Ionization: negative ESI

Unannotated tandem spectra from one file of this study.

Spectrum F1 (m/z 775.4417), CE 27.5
strong (>30%): 140.6842 135.6375 87.8216 71.2897 67.3130 63.3983 57.7416

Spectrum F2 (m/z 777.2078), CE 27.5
strong (>30%): 110.9855 78.9591
medium (5-30%): 665.2178
weak (<5%): 777.2076 383.1195 110.8994 59.0139

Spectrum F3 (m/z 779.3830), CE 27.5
strong (>30%): 103.0151 59.0139

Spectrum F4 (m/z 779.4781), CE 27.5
strong (>30%): 471.3483
medium (5-30%): 472.3510 291.0921
weak (<5%): 307.1238 223.0289

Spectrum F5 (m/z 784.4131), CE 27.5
strong (>30%): 61.9883

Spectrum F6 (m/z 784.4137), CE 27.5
strong (>30%): 61.9884

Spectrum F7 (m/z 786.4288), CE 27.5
strong (>30%): 61.9884

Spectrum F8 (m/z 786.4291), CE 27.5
strong (>30%): 61.9883

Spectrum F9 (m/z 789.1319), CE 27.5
strong (>30%): 339.0510 88.9881
medium (5-30%): 321.0408 295.0616 185.0246 109.0296 60.9931
weak (<5%): 519.0950 293.0467 279.0294 277.0518 179.0349 135.0455

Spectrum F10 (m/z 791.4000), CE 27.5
strong (>30%): 791.3987 309.2076 209.1189
medium (5-30%): 377.2830 354.3890 323.2340 276.0567 227.1291 197.1184 174.9701 161.0239 135.0448 116.9286 61.9884

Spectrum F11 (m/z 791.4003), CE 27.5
strong (>30%): 791.4075 309.2072 209.1185 197.1188 116.9286 61.9881
medium (5-30%): 487.3431 458.2923 291.1984 253.0923 227.1287 211.1356 161.0250 135.0452 60.0328

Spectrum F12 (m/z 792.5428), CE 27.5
strong (>30%): 487.3435
medium (5-30%): 488.3467 469.3314
weak (<5%): 467.3149 209.1182 61.9883

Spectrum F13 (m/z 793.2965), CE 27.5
strong (>30%): 116.9288
medium (5-30%): 116.9726 99.9260
weak (<5%): 117.9288 117.0195

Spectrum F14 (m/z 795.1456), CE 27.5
strong (>30%): 96.9602
weak (<5%): 135.0455 79.9574

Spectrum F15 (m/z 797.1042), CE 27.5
strong (>30%): 96.9603
weak (<5%): 339.0512 79.9575

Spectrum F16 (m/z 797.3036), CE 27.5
strong (>30%): 161.0246
medium (5-30%): 313.0722 133.0297 59.0139
weak (<5%): 269.0820 162.0279 151.0403 123.0455

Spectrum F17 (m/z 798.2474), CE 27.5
strong (>30%): 61.9884
weak (<5%): 487.3434

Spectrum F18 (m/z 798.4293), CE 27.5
strong (>30%): 61.9884

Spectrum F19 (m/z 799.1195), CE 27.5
strong (>30%): 96.9602
weak (<5%): 503.0990 321.0405 79.9574

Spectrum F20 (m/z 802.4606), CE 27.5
strong (>30%): 61.9884

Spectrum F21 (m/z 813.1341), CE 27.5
strong (>30%): 96.9602
weak (<5%): 533.1097 79.9574

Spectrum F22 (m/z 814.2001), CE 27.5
strong (>30%): 339.0511 109.0296 96.9602
medium (5-30%): 519.0941 321.0407 295.0614 280.0382 277.0508 185.0245
weak (<5%): 340.0553 279.0301 267.0671 249.0556 225.0562 186.0325 179.0349 159.0454 79.9574

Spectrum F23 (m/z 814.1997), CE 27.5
strong (>30%): 339.0511 295.0614 109.0296 96.9602
medium (5-30%): 519.0932 321.0409 280.0378 277.0505 267.0658 186.0325 185.0245
weak (<5%): 340.0547 279.0302 252.0429 249.0558 225.0562 159.0453 79.9574

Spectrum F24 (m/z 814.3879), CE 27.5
strong (>30%): 61.9884

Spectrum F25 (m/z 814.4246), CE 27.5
strong (>30%): 61.9884

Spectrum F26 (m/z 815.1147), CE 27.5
strong (>30%): 96.9602
medium (5-30%): 519.0939
weak (<5%): 339.0509 321.0404 79.9575

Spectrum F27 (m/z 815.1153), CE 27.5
strong (>30%): 96.9602
medium (5-30%): 519.0940 321.0407
weak (<5%): 79.9574

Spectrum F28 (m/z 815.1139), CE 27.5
strong (>30%): 96.9602
medium (5-30%): 519.0934 321.0407
weak (<5%): 339.0509 295.0621 109.0296 79.9575

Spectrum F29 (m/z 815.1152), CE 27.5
strong (>30%): 96.9602
weak (<5%): 555.1150 161.0247 151.0403 79.9574

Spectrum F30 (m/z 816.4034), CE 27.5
strong (>30%): 61.9884

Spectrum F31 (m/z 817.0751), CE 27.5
strong (>30%): 98.9561 96.9602
medium (5-30%): 98.9644
weak (<5%): 521.0995 520.0966 519.0941 322.0435 321.0406 97.9596 79.9575

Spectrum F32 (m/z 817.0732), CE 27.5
strong (>30%): 161.0246 98.9561 96.9602
medium (5-30%): 359.0774 321.0403 197.0457 179.0351 135.0454 133.0297 72.9931
weak (<5%): 521.0988 520.0965 519.0936 322.0433 123.0453 99.9258 98.9644 79.9576

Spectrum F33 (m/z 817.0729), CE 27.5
strong (>30%): 98.9560 96.9602
weak (<5%): 719.0491 521.0994 520.0969 519.0946 322.0443 321.0411 109.0294 98.9643 97.9596 79.9575

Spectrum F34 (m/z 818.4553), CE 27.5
strong (>30%): 61.9884

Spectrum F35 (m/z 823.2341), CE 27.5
strong (>30%): 96.9602
weak (<5%): 79.9575

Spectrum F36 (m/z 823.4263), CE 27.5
strong (>30%): 823.4172 778.1611 486.4659 354.8288 347.6878 309.2076 225.1143 209.1191 207.2126 189.8469 161.0253 135.0450 116.9287 61.9883

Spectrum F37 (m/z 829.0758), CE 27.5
strong (>30%): 551.0656 353.0127 96.9602
medium (5-30%): 749.1171 371.0225 354.0161 327.0334 325.0175 309.0227 297.0223 294.0543 292.0383 276.0425 135.0453 72.9931
weak (<5%): 552.0692 283.0443 281.0270

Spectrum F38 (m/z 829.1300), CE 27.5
strong (>30%): 96.9602
weak (<5%): 339.0509 79.9575

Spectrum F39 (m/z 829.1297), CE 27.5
strong (>30%): 96.9602
weak (<5%): 339.0510 79.9574

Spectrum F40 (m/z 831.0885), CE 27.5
strong (>30%): 98.9560 96.9602
medium (5-30%): 98.9644
weak (<5%): 535.1171 533.1086 352.0044 233.9626 161.0251 135.0455 99.9259 97.9595 79.9574 72.9932

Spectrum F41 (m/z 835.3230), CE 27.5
strong (>30%): 835.3216 116.9287 96.9602
medium (5-30%): 242.9604 212.9499 142.9444 115.9209 100.9337 99.9259 98.9560
weak (<5%): 529.3538 487.3432 184.9185 161.0248 154.9443 117.9289 84.9390 59.0137

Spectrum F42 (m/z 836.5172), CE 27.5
strong (>30%): 61.9884

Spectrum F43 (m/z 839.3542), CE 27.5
strong (>30%): 116.9288
medium (5-30%): 99.9260
weak (<5%): 117.9287

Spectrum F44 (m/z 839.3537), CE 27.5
strong (>30%): 116.9287
medium (5-30%): 99.9259
weak (<5%): 117.9288

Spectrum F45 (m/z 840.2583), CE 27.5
strong (>30%): 61.9884

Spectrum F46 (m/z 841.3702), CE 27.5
strong (>30%): 116.9287
medium (5-30%): 99.9260
weak (<5%): 117.9287 116.9724

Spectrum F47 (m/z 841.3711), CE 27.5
strong (>30%): 116.9288
medium (5-30%): 99.9259
weak (<5%): 117.9289

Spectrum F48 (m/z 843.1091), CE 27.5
strong (>30%): 96.9602
medium (5-30%): 295.0614
weak (<5%): 493.1149 185.0245 109.0295 79.9575

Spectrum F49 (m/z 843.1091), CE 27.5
strong (>30%): 96.9602
medium (5-30%): 339.0511 295.0615
weak (<5%): 109.0296 79.9574

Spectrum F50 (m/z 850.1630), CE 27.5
strong (>30%): 519.0938 321.0406
medium (5-30%): 339.0511 295.0614 293.0458 279.0301 277.0508 265.0508 251.0349 249.0558 185.0245 135.0454 109.0296
weak (<5%): 322.0446 280.0377 267.0665 221.0608 186.0321

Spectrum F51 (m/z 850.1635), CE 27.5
strong (>30%): 321.0406
medium (5-30%): 652.1104 339.0511 295.0614 293.0461 279.0302 277.0508 265.0505 249.0559 186.0323 185.0246 109.0297
weak (<5%): 519.0945 280.0375 267.0663 253.0365 251.0351 221.0609

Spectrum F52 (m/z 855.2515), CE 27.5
strong (>30%): 519.0942 321.0407
medium (5-30%): 339.0511 322.0436 295.0612 293.0457 279.0303 277.0500 265.0519 249.0563 185.0246 135.0455 109.0296
weak (<5%): 280.0372 252.0430 251.0354 221.0609 186.0312

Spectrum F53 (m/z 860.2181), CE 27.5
strong (>30%): 763.1523 601.1211 424.0656 179.0349 135.0455
medium (5-30%): 602.1239 583.1069 557.1273 513.1404 439.0893 350.0649 335.0427 223.1348 201.0171 161.0247 134.0375 133.0298 72.9932

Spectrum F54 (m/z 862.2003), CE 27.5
strong (>30%): 519.0944 339.0508 321.0405 109.0296
medium (5-30%): 664.1481 324.0514 295.0614 293.0462 280.0378 279.0300 277.0503 265.0491 251.0350 249.0567 185.0245 135.0456
weak (<5%): 322.0436 186.0325

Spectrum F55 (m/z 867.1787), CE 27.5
strong (>30%): 519.0938 321.0407
medium (5-30%): 339.0510 295.0617 293.0459 279.0301 277.0507 265.0503 251.0350 249.0557 185.0245 135.0453 109.0296
weak (<5%): 520.0957 322.0454 280.0377 221.0606 186.0332

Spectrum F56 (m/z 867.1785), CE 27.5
strong (>30%): 519.0938 321.0406 109.0297
medium (5-30%): 520.0972 339.0511 322.0432 295.0612 293.0454 280.0386 279.0300 277.0509 265.0506 251.0349 249.0555 186.0323 185.0246 135.0453
weak (<5%): 267.0662

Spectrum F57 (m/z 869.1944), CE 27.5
strong (>30%): 519.0939 321.0406
medium (5-30%): 671.1424 339.0511 322.0433 295.0614 293.0460 279.0300 277.0506 265.0503 251.0348 249.0558 185.0246 135.0454 109.0296
weak (<5%): 280.0370 221.0612 186.0321

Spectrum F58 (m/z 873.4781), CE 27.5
strong (>30%): 873.4753 309.2064 197.1184 116.9287
medium (5-30%): 670.8458 429.7265 320.0858 291.1971 253.0916 236.8489 218.0910 170.8217 170.0568 114.9345 99.9262 70.9191

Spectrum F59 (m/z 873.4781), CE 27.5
strong (>30%): 309.2077 116.9288
medium (5-30%): 873.4783 372.8389 291.1994 253.0915 197.1185 164.0119

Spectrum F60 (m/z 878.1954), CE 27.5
strong (>30%): 519.0934 321.0407
medium (5-30%): 339.0513 295.0613 293.0461 280.0366 279.0301 277.0508 265.0505 251.0351 249.0559 186.0321 185.0245 135.0453 109.0296
weak (<5%): 520.0979 322.0446 267.0668
